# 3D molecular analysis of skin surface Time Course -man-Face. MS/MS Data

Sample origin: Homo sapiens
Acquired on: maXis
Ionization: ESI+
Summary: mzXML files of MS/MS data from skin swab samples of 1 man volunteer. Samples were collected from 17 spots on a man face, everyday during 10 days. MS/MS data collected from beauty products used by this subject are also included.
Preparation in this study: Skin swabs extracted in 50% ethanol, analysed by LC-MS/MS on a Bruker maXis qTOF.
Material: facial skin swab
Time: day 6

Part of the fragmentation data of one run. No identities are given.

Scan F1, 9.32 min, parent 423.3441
123.1076[9]
206.2547[16]
273.8924[19]
317.3465[15]
352.8943[16]
353.2534[5]
355.2087[10]
407.8743[13]
411.0034[15]
420.3117[19]
421.1486[7]
421.1851[14]
421.2284[16]
421.3152[21]
423.3412[100]

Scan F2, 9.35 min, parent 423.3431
178.1985[62]
216.9191[44]
276.9308[36]
287.1552[100]
353.2680[47]
357.2632[35]
362.8222[65]
383.1541[64]
383.6646[56]
420.3522[85]
421.2268[65]
421.2708[71]

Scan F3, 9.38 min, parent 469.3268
165.1257[19]
186.0163[31]
200.0475[21]
292.9680[16]
293.1350[26]
332.9599[15]
340.1821[31]
399.2174[23]
430.3300[20]
445.2251[5]
449.3164[12]
465.6584[20]
466.3287[20]
466.3804[41]
466.5350[14]
467.0811[16]
467.3712[32]
469.3252[100]

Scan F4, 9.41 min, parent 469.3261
172.8850[8]
201.1245[8]
226.9478[8]
264.9347[7]
305.1693[6]
330.9368[12]
336.9306[7]
361.0538[6]
387.7649[7]
392.7307[7]
404.3563[8]
421.7079[7]
429.2164[8]
438.2858[12]
448.0817[7]
450.3892[11]
465.3412[7]
466.3197[9]
466.3757[20]
467.3742[6]
467.4215[10]
469.3289[100]

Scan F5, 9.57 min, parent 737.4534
226.9527[36]
295.2686[27]
306.3140[24]
401.2801[25]
430.8977[30]
463.1623[25]
640.5461[24]
669.4544[100]
669.9626[70]
670.4496[57]
670.9678[30]
671.4817[25]
702.8486[24]
715.4548[33]
716.8344[25]
724.5121[24]
733.9622[27]
734.5421[26]
734.5712[25]
734.9370[30]
734.9847[43]
735.8762[72]

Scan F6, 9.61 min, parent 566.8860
80.0208[19]
121.1060[23]
158.9654[43]
226.9526[50]
226.9880[17]
228.9533[12]
230.9241[14]
260.0077[13]
290.1035[15]
291.1214[18]
294.9349[72]
334.0032[14]
347.1817[12]
362.9274[60]
430.9077[100]
498.4717[16]
498.9003[37]
498.9651[16]
535.3679[15]
563.4753[29]
564.4789[17]
564.5294[13]

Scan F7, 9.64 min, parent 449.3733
242.9168[23]
261.0133[30]
269.9930[41]
362.9208[13]
377.1896[23]
381.0493[27]
381.2844[27]
381.3913[10]
382.3053[42]
401.3683[29]
411.3259[35]
447.2817[28]
447.3268[32]
447.3921[29]
447.4248[26]
449.3730[100]

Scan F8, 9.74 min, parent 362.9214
122.0628[15]
158.9191[21]
158.9649[93]
159.9722[17]
160.8191[5]
160.9706[15]
225.1594[13]
226.9488[100]
227.0598[14]
227.2098[7]
227.9575[8]
228.9566[15]
229.7489[11]
293.1964[14]
350.2328[16]
360.3255[14]
361.1405[13]
361.2048[13]
361.2389[18]
361.2729[13]
361.3069[12]
361.3365[16]

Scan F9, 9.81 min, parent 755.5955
158.9634[14]
271.0929[12]
277.1396[12]
362.9265[12]
399.3094[14]
431.9258[14]
499.3530[12]
529.3983[12]
551.4485[13]
555.3581[14]
619.5328[12]
641.4640[12]
711.3943[12]
713.6469[12]
718.4828[12]
735.1268[14]
753.1517[16]
753.2009[20]
753.4249[13]
753.4793[10]
753.5815[85]
755.6042[100]

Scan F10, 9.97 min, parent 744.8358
226.9466[100]
228.9599[36]
232.1360[37]
240.8959[34]
242.9111[31]
279.8703[35]
294.9618[34]
300.9257[32]
366.1286[32]
368.8948[40]
403.9090[31]
438.1325[40]
456.8163[36]
490.8239[35]
508.8489[28]
544.9117[31]
610.8928[30]
680.8719[32]
689.9750[48]
693.9225[43]
698.7385[32]
706.7265[32]
